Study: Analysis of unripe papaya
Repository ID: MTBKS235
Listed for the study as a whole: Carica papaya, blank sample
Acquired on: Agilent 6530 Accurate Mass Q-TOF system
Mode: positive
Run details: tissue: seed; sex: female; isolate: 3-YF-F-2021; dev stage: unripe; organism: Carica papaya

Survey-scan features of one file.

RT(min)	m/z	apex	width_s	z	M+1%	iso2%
1.95	609.133	4.2e3	3	-	-	-
1.96	291.116	1.1e4	7	-	-	-
1.96	265.102	4.0e3	5	-	-	-
1.97	310.125	2.2e4	7	-	-	-
1.97	497.141	1.2e4	3	1	43	25
1.97	529.092	4.6e3	3	1	30	-
1.97	448.163	8.4e3	5	-	-	-
1.97	290.074	5.3e3	2	2	24	-
1.98	148.064	1.5e5	5	-	-	-
1.98	266.121	1.1e5	5	1	11	-
1.98	248.110	1.4e4	5	-	-	-
1.98	282.104	1.4e4	3	-	-	-
1.98	279.116	5.7e3	5	-	-	-
1.98	191.099	5.2e3	5	-	-	-
1.98	166.052	4.0e3	4	-	-	-
1.98	475.173	1.5e5	4	-	-	-
1.99	476.168	5.1e4	4	1	22	5
1.99	432.167	1.3e4	4	1	20	6
1.99	104.070	4.7e3	4	-	-	-
2.00	490.172	5.9e4	4	1	20	6
2.00	462.176	1.9e4	4	1	23	-
2.00	446.182	1.4e4	4	1	19	-
2.00	805.176	8.0e3	7	1	47	-
2.00	707.201	5.4e3	8	1	49	-
2.00	276.115	1.6e4	6	-	-	-
2.01	381.076	5.9e4	7	1	14	-
2.01	129.065	8.6e3	5	-	-	-
2.01	219.024	8.6e3	6	-	-	-
2.01	259.085	8.1e3	2	-	-	-
2.01	273.580	7.2e3	8	-	-	-
2.01	290.079	5.9e3	6	-	-	-
2.01	180.084	2.4e4	6	1	11	-
2.01	365.100	7.1e3	7	1	21	-
2.02	704.206	1.2e4	4	1	27	-
2.02	192.055	6.9e3	9	-	-	-
2.02	739.154	5.2e3	7	1	34	-
2.02	261.035	3.9e3	2	1	15	-
2.02	867.775	3.9e3	4	1	42	-
2.02	696.217	2.4e4	4	2	65	-
2.02	198.095	2.0e4	6	-	-	-
2.02	343.120	1.7e4	6	1	18	-
2.02	289.085	1.5e4	5	-	-	-
2.02	282.096	7.6e3	2	-	-	-
2.02	712.192	7.2e3	4	2	61	-
2.02	307.099	6.5e3	5	1	19	-
2.02	383.078	6.5e3	7	-	-	-
2.02	69.033	6.1e3	6	1	12	-
2.02	205.113	5.1e3	6	-	-	-
2.02	522.197	3.8e3	5	1	31	-
2.02	360.147	1.4e5	5	1	14	5
2.02	325.110	4.6e4	5	1	15	-
2.02	127.038	4.0e4	5	1	9	-
2.02	145.048	3.0e4	6	-	-	-
2.02	525.161	2.6e4	5	2	56	-
2.02	533.150	1.2e4	6	2	45	-
2.02	261.039	3.9e3	3	-	-	-
2.03	354.105	2.7e4	6	2	38	-
2.03	163.058	2.3e4	6	-	-	-
2.03	275.099	2.1e4	4	-	-	-
2.03	85.028	1.7e4	6	-	-	-
2.03	541.138	1.1e4	5	2	37	-
2.03	177.061	8.5e3	5	1	11	-
2.03	259.082	8.1e3	4	-	-	-
2.03	241.152	6.4e3	6	1	14	-
2.03	704.707	6.3e3	4	-	-	-
2.03	97.028	6.1e3	6	1	12	-
2.03	867.272	4.8e3	4	1	59	-
2.03	200.044	4.5e3	9	-	-	-
2.03	99.043	3.8e3	6	-	-	-
2.03	138.053	9.2e5	6	1	8	1
2.03	362.093	1.1e4	7	2	38	-
2.03	204.084	7.6e3	9	-	-	-
2.03	363.109	3.9e3	7	2	41	-
2.04	160.095	8.7e3	5	-	-	-
2.04	281.069	1.1e4	8	-	-	-
2.04	161.091	5.7e3	6	-	-	-
2.04	274.082	5.1e3	7	-	-	-
2.05	458.182	1.5e4	4	1	19	6
2.05	370.080	6.1e3	6	-	-	-
2.05	116.070	3.2e5	5	1	6	1
2.05	355.105	6.9e3	7	2	26	-
2.05	162.076	5.7e3	6	-	-	-
2.05	273.080	2.1e4	6	-	-	-
2.06	70.065	3.9e4	6	1	6	-
2.07	147.021	1.7e4	5	-	-	-
2.07	348.067	4.4e3	7	1	28	-
2.08	539.188	5.4e3	4	1	37	-
2.09	175.106	9.1e5	6	1	8	1
2.09	112.074	2.8e4	5	-	-	-
2.09	129.100	1.0e4	6	-	-	-
2.10	134.080	4.1e4	5	1	8	-
2.10	183.048	8.4e3	11	-	-	-
2.10	278.120	7.6e3	10	-	-	-
2.10	337.157	2.6e4	9	1	16	4
2.11	349.204	8.0e3	5	1	18	-
2.12	131.116	1.0e4	5	1	12	-
2.12	213.061	4.2e3	7	-	-	-
2.13	244.090	5.3e3	6	-	-	-
2.13	213.059	3.8e3	3	-	-	-
2.14	249.045	4.4e3	6	-	-	-
2.15	224.074	6.7e3	10	-	-	-
2.17	150.075	1.3e4	4	-	-	-
2.17	193.068	1.0e4	5	1	12	-
2.17	256.079	7.4e3	5	1	21	-
2.19	296.130	1.4e4	8	1	16	-
2.19	129.053	4.9e3	5	-	-	-
2.19	174.075	2.0e4	5	-	-	-
2.20	288.199	3.8e3	5	-	-	-
2.21	305.132	9.7e3	6	-	-	-
2.21	205.115	4.2e3	5	-	-	-
2.21	242.084	1.1e4	9	1	12	-
2.21	189.037	5.8e3	10	-	-	-
2.22	263.015	7.3e3	6	-	-	-
2.24	141.957	7.6e3	11	-	-	-
2.24	110.008	5.3e3	12	-	-	-
2.27	189.121	5.3e3	8	-	-	-
2.27	232.042	3.8e3	5	-	-	-
2.27	136.060	8.5e4	4	1	7	-
2.28	249.069	2.3e4	5	1	11	-
2.29	152.055	2.9e4	3	1	9	-
2.29	282.128	4.6e3	2	-	-	-
2.29	246.141	4.2e3	4	-	-	-
2.30	408.095	6.9e3	4	-	-	-
2.30	502.111	1.4e4	4	1	21	14
2.30	391.069	5.2e3	4	1	18	17
2.30	207.146	3.7e3	3	-	-	-
2.31	219.129	5.3e3	1	-	-	-
2.31	280.136	1.2e5	5	1	13	-
2.31	262.126	3.7e4	5	-	-	-
2.31	174.110	1.7e4	4	-	-	-
2.31	216.120	1.7e4	4	-	-	-
2.31	141.017	1.5e4	3	-	-	-
2.31	240.070	7.8e3	4	1	22	-
2.32	212.125	4.9e3	3	-	-	-
2.32	333.026	4.9e3	3	1	26	30
2.32	167.018	4.4e3	4	2	24	-
2.32	307.076	4.1e3	4	-	-	-
2.32	118.085	3.1e5	4	1	6	1
2.32	72.081	1.1e5	4	1	5	-
2.32	146.092	9.9e3	2	-	-	-
2.32	129.017	4.3e3	4	-	-	-
2.32	250.124	4.1e3	6	-	-	-
2.32	340.121	3.8e3	3	-	-	-
2.32	467.047	3.7e3	3	1	36	-
2.32	263.086	3.9e4	4	-	-	-
2.32	177.037	3.8e4	3	-	-	-
2.32	130.086	1.4e4	4	1	9	-
2.32	242.135	6.7e3	4	-	-	-
2.32	218.134	4.9e3	4	-	-	-
2.32	238.089	4.0e3	5	-	-	-
2.33	264.093	5.0e3	4	-	-	-
2.33	95.011	4.5e3	4	-	-	-
2.34	342.136	7.2e3	7	-	-	-
2.34	307.082	3.7e3	3	2	24	-
2.34	356.151	4.1e3	5	-	-	-
2.35	148.070	3.9e3	7	-	-	-
2.36	292.019	8.9e3	13	-	-	-
2.36	293.012	1.1e4	13	1	15	-
2.37	321.959	1.5e4	11	-	-	-
2.37	277.969	5.5e3	11	-	-	-
2.37	291.017	4.1e4	13	-	-	-
2.37	425.037	8.9e3	12	-	-	-
2.37	154.003	8.4e3	13	-	-	-
2.38	306.995	8.3e3	15	-	-	-
2.39	322.966	1.2e4	13	-	-	-
2.39	256.125	1.8e4	22	-	-	-
2.41	130.999	6.8e3	13	-	-	-
2.42	309.109	3.8e3	14	-	-	-
2.45	441.015	4.2e3	14	1	20	-
2.46	146.014	5.1e3	12	-	-	-
2.46	123.010	7.7e3	13	-	-	-
2.47	127.071	6.5e3	36	-	-	-
2.47	189.121	5.2e3	8	-	-	-
2.47	247.126	4.3e3	6	-	-	-
2.48	229.972	1.3e4	16	-	-	-
2.48	152.018	4.9e3	17	-	-	-
2.48	274.089	1.0e4	6	-	-	-
2.49	222.058	6.4e3	6	-	-	-
2.51	198.023	4.4e3	20	-	-	-
2.52	172.974	4.9e3	19	-	-	-
2.59	203.001	5.2e3	22	-	-	-
2.68	308.088	3.1e4	7	-	-	-
2.68	309.097	4.5e3	6	-	-	-
2.71	222.058	5.0e3	9	1	14	-
2.72	123.054	6.5e3	6	-	-	-
2.73	158.964	5.8e3	23	-	-	-
2.75	127.025	4.7e3	21	-	-	-
2.76	312.108	3.9e3	14	-	-	-
2.78	200.126	1.8e4	14	-	-	-
2.79	133.055	5.5e3	7	-	-	-
2.80	151.035	4.3e3	12	-	-	-
2.82	150.056	1.5e4	11	-	-	-
2.83	110.008	7.6e3	23	-	-	-
2.84	141.957	1.1e4	24	-	-	-
2.87	202.177	4.0e3	4	-	-	-
2.89	151.034	3.9e3	5	-	-	-
2.90	226.142	1.4e5	5	1	13	-
2.90	175.021	4.4e3	5	-	-	-
2.91	229.152	1.2e4	3	-	-	-
2.91	129.017	5.8e3	6	-	-	-
